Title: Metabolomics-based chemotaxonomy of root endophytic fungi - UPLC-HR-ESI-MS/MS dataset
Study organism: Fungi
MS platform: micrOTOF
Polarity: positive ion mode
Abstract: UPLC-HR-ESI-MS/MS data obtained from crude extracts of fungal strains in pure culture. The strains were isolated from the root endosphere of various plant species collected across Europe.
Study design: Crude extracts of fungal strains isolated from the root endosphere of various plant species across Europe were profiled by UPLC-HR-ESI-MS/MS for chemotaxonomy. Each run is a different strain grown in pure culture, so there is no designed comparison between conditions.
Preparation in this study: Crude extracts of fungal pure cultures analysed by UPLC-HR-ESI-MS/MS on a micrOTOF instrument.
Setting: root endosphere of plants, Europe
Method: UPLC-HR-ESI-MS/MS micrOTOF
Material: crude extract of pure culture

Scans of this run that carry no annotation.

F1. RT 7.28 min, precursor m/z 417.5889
119.0757,100.00;247.1394,65.77;318.1835,55.91;183.1031,51.95;209.1295,51.32;109.0599,46.04;157.0816,42.11;167.0573,41.46;233.1366,41.46;267.1573,39.48;119.1103,36.84;172.1185,36.18;212.1342,36.18;295.1659,34.86;225.1672,32.89;135.0681,30.27;211.1364,30.27;201.0986,28.96;261.1502,27.64

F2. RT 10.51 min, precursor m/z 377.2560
145.0935,100.00;145.1012,95.85;122.0953,50.39;145.0859,49.58;107.0793,48.75;145.1088,47.92;173.1198,45.46;147.1124,44.63;173.1282,42.97;107.0858,42.14;109.0997,41.33;109.0930,39.67;107.0727,34.72;122.1023,34.72;133.1119,33.89;147.1201,33.89;122.0883,33.06;187.1470,33.06;319.1925,32.23;147.1047,31.40;210.1594,31.40;202.1537,30.57;160.1208,29.76;253.1963,29.76;295.2641,29.76;119.0410,28.93;143.0886,28.93;133.1192,28.10

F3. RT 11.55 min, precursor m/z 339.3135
97.0978,100.00;97.0915,97.85;95.0808,81.93;95.0746,70.75;107.0793,68.07;121.0939,64.89;107.0859,60.64;135.1124,58.50;121.1009,57.47;107.0727,50.00;97.1040,49.46;135.1198,44.14;95.0870,43.63;97.0853,42.02;102.1237,39.36;111.1122,37.77;107.0924,37.23;150.1318,37.23;111.1055,36.69;121.0869,35.11;135.1050,34.57;150.1241,30.86;98.0953,30.32;111.1189,30.32;102.1173,29.25;111.0787,26.59;243.1323,26.59;96.0742,26.07
